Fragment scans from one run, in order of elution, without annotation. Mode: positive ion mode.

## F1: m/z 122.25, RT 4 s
M/Z	norm. int.
101.86	999
110.09	190
110.81	113
104.91	32
80.88	25
78.91	24

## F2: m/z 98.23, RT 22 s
M/Z	norm. int.
98.25	999
89.40	706
88.79	204

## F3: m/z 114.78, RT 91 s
M/Z	norm. int.
96.80	999
93.55	177
102.41	146
72.92	129
94.44	117
68.84	110
103.37	93
86.93	91
95.76	83
82.78	77
73.87	54
87.90	35
101.63	30
56.78	25
84.97	24
71.90	23
85.89	21

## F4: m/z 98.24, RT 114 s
M/Z	norm. int.
89.25	999
98.33	875

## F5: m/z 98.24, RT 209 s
M/Z	norm. int.
89.30	999
98.39	766

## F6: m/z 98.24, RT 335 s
M/Z	norm. int.
98.23	999
89.40	731
88.74	133

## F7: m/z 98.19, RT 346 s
M/Z	norm. int.
98.18	999
89.37	734
88.74	235

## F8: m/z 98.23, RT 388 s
M/Z	norm. int.
98.26	999
89.38	506
88.78	175

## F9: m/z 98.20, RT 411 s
M/Z	norm. int.
98.26	999
89.41	669
88.78	181

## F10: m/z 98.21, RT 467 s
M/Z	norm. int.
89.31	999
98.22	994

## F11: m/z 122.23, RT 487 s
M/Z	norm. int.
101.92	999
110.05	165
110.79	158
101.30	148
80.85	79
104.80	45
78.87	40

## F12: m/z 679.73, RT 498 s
M/Z	norm. int.
661.65	999
662.67	360
435.45	183
436.53	63
209.11	50
336.35	48
453.51	48
452.46	30
643.67	28
569.65	23
562.60	22
226.24	21

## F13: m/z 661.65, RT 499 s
M/Z	norm. int.
643.64	999
452.46	879
562.54	716
436.41	532
435.45	393
326.34	343
336.22	333
644.66	270
453.46	223
337.28	197
210.15	133
561.77	117
209.11	115
544.49	108
563.62	107
437.46	90
309.38	69
535.68	50
226.19	47
417.51	42
617.57	37
551.65	35
418.47	34
534.60	33
552.60	33
338.39	28
327.41	27
454.41	27

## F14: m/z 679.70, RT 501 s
M/Z	norm. int.
661.64	999
662.72	358
435.45	181
336.26	55
436.43	55
453.43	45
209.15	44
643.65	29
452.41	26
226.12	26
562.51	24
326.45	21
569.65	21

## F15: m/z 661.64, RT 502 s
M/Z	norm. int.
643.63	999
452.50	855
562.57	604
436.48	569
336.24	337
435.44	332
326.40	289
453.43	231
644.64	230
337.31	161
561.66	161
209.14	114
210.18	110
563.55	99
309.31	81
544.63	60
617.70	53
437.41	50
543.94	41
550.53	41
417.43	40
434.59	38
535.69	38
551.62	37
226.24	34
327.38	30
552.60	29
335.33	29

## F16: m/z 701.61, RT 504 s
M/Z	norm. int.
701.64	999
683.63	134
684.65	105
657.76	27
658.73	19
591.68	17
457.45	15
458.50	11
592.63	6
493.36	5

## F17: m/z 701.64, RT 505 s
M/Z	norm. int.
701.65	999
683.64	113
684.70	48
657.76	18
591.60	10
457.47	9
592.62	8
658.81	7

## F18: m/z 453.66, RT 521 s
M/Z	norm. int.
444.64	999
390.07	233
445.52	70
340.24	70
337.27	70
210.14	56
435.65	50
381.08	33
340.86	30
227.12	28
276.96	21

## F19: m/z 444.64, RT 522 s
M/Z	norm. int.
435.62	999
394.98	367
331.55	193
381.12	189
210.15	165
336.32	121
226.16	120
436.50	107
337.34	96
209.12	78
227.09	47
339.83	41
422.35	33
326.30	32
228.08	27
381.94	27
338.40	24
322.32	24

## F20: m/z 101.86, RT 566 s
M/Z	norm. int.
90.32	999
81.36	809
99.15	105
101.88	27

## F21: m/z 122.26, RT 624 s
M/Z	norm. int.
101.90	999
110.82	130
110.19	110
101.26	46
80.85	40
78.84	24
122.22	24
104.81	21

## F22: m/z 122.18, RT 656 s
M/Z	norm. int.
101.89	999
110.74	178
80.84	142
109.86	123
104.90	88
100.85	67
78.89	53

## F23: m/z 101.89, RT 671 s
M/Z	norm. int.
90.31	999
81.35	889
99.13	102

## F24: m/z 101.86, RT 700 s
M/Z	norm. int.
90.30	999
81.36	909
99.22	109
101.87	27

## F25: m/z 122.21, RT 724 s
M/Z	norm. int.
101.89	999
110.72	164
80.74	102
110.04	57
78.83	43
104.92	32

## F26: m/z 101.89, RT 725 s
M/Z	norm. int.
90.30	999
81.35	794
99.15	114
102.19	21

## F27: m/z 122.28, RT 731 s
M/Z	norm. int.
101.89	999
110.82	122
110.18	115
80.83	36
78.89	21
122.21	20

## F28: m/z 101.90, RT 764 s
M/Z	norm. int.
90.24	999
81.37	938
99.15	113

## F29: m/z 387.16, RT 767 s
M/Z	norm. int.
281.17	999
263.12	550
265.20	386
369.23	339
126.94	318
233.07	218
118.94	197
245.11	169
144.96	152
136.94	71
202.93	45
223.05	33
214.80	32

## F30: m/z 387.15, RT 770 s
M/Z	norm. int.
281.09	999
263.05	515
369.20	312
265.17	309
126.83	286
233.04	168
118.93	166
245.11	144
144.95	119
203.11	60
136.93	51
223.14	21

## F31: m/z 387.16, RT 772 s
M/Z	norm. int.
281.15	999
263.10	520
369.21	332
265.19	293
126.83	288
118.93	219
245.10	194
233.11	155
144.93	87
137.01	39
203.12	33
223.28	26
267.27	24
283.02	23

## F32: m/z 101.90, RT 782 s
M/Z	norm. int.
90.34	999
81.34	803
99.05	121

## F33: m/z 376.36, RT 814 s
M/Z	norm. int.
302.20	999
293.20	807
358.27	272
209.02	215
292.39	129
275.28	64
210.07	37
219.13	25

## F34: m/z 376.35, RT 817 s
M/Z	norm. int.
302.21	999
293.21	785
358.27	287
209.08	213
292.35	123
275.28	65
219.13	33
210.14	29

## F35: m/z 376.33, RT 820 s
M/Z	norm. int.
302.21	999
293.20	739
358.29	273
209.07	193
292.34	110
275.15	54
210.09	37
219.13	27

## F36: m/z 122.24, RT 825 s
M/Z	norm. int.
101.80	999
110.80	145
80.85	109
110.10	53
104.91	40
122.26	36
78.87	27

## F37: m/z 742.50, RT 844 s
M/Z	norm. int.
675.48	999
657.50	853
449.37	154
639.53	117
461.52	52
689.45	28
621.58	25
707.45	23

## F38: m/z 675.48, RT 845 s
M/Z	norm. int.
657.60	999
639.56	281
621.63	104
449.38	79
461.52	73
405.34	63
515.36	49
265.07	40
331.33	32
603.59	25
497.37	25

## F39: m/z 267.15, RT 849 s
M/Z	norm. int.
118.90	999
249.18	828
130.96	209
136.96	172
112.92	150
94.89	37
190.98	26
231.04	22

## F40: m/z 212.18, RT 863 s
M/Z	norm. int.
212.27	999
71.91	236
68.91	128
96.99	90
111.04	58
125.03	50
82.94	48
83.81	25

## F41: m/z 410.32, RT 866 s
M/Z	norm. int.
336.18	999
327.19	493
392.27	266
326.25	261
243.07	100
374.30	62
309.25	36
244.11	22
253.18	22

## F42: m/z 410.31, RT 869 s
M/Z	norm. int.
336.20	999
327.18	531
326.20	271
392.25	257
243.08	110
374.38	74
309.24	40

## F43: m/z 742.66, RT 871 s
M/Z	norm. int.
675.47	999
657.50	765
449.40	150
639.48	103
461.34	60
689.44	41
621.52	29
707.33	24
407.32	23

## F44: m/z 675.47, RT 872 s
M/Z	norm. int.
657.60	999
639.52	287
621.61	119
449.42	99
461.43	89
515.49	61
405.37	47
265.21	39
387.29	28
603.73	25
331.33	22

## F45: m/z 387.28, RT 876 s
M/Z	norm. int.
277.28	999
259.26	767
351.31	562
241.22	518
369.33	273
313.24	248
333.35	245
149.06	203
147.02	198
159.00	197
173.09	195
145.05	155
161.02	151
135.04	147
231.26	133
132.93	129
171.04	122
199.11	122
175.09	120
295.24	119
213.19	108
185.13	103
189.16	102
315.39	99
163.03	91
121.02	84
187.10	83
177.01	77

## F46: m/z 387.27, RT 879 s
M/Z	norm. int.
277.24	999
259.29	930
351.39	624
241.21	534
369.34	384
313.21	319
173.08	236
333.35	226
159.00	208
147.04	201
149.08	199
185.12	188
135.03	184
231.31	169
175.10	156
144.91	151
133.00	138
161.08	134
171.13	127
163.08	125
295.27	120
187.04	119
130.94	115
118.94	101
199.16	99
177.02	95
213.20	81
121.01	77

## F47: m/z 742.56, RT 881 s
M/Z	norm. int.
675.49	999
657.54	729
449.42	149
639.47	117
461.46	44
689.43	35
707.34	30
531.35	21

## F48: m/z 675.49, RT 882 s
M/Z	norm. int.
657.51	999
639.52	340
449.42	106
621.55	94
515.55	83
461.37	74
265.30	50
405.31	37
603.41	32
331.23	26
513.43	25
443.37	22

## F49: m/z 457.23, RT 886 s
M/Z	norm. int.
275.21	999
349.35	388
439.33	291
257.17	281
331.38	231
239.24	181
311.21	166
347.22	117
158.99	113
421.35	110
293.25	75
329.32	69
145.01	66
385.33	65
183.11	64
403.23	63
173.09	62
171.06	56
197.16	47
157.06	45
229.10	40
146.95	38
339.22	38
169.08	30
383.26	29
185.07	23
211.15	23
130.99	20

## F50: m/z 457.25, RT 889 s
M/Z	norm. int.
275.22	999
349.34	327
257.19	255
331.28	244
439.26	214
239.20	194
311.26	189
347.20	100
159.03	98
421.24	83
173.08	62
329.21	60
385.36	56
293.25	55
183.08	49
403.38	46
145.08	42
156.98	41
197.08	37
171.09	34
147.03	32
229.22	31
339.17	30
169.04	30
383.16	26
187.13	21
215.13	21
132.98	21

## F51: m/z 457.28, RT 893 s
M/Z	norm. int.
275.21	999
349.33	318
257.18	249
331.35	248
421.31	213
311.29	198
239.19	189
439.27	178
329.22	116
347.26	114
293.15	88
385.25	72
159.00	71
157.09	61
197.19	61
173.03	61
229.15	55
171.09	53
215.13	52
144.95	40
187.11	34
339.27	31
301.20	30
154.94	28
403.34	28
146.93	28
185.11	27
161.19	27

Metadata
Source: Celastrus orbiculatus
Instrument: Thermo LTQ
Study: 20200424 Celastrace orbiculatus CBNU
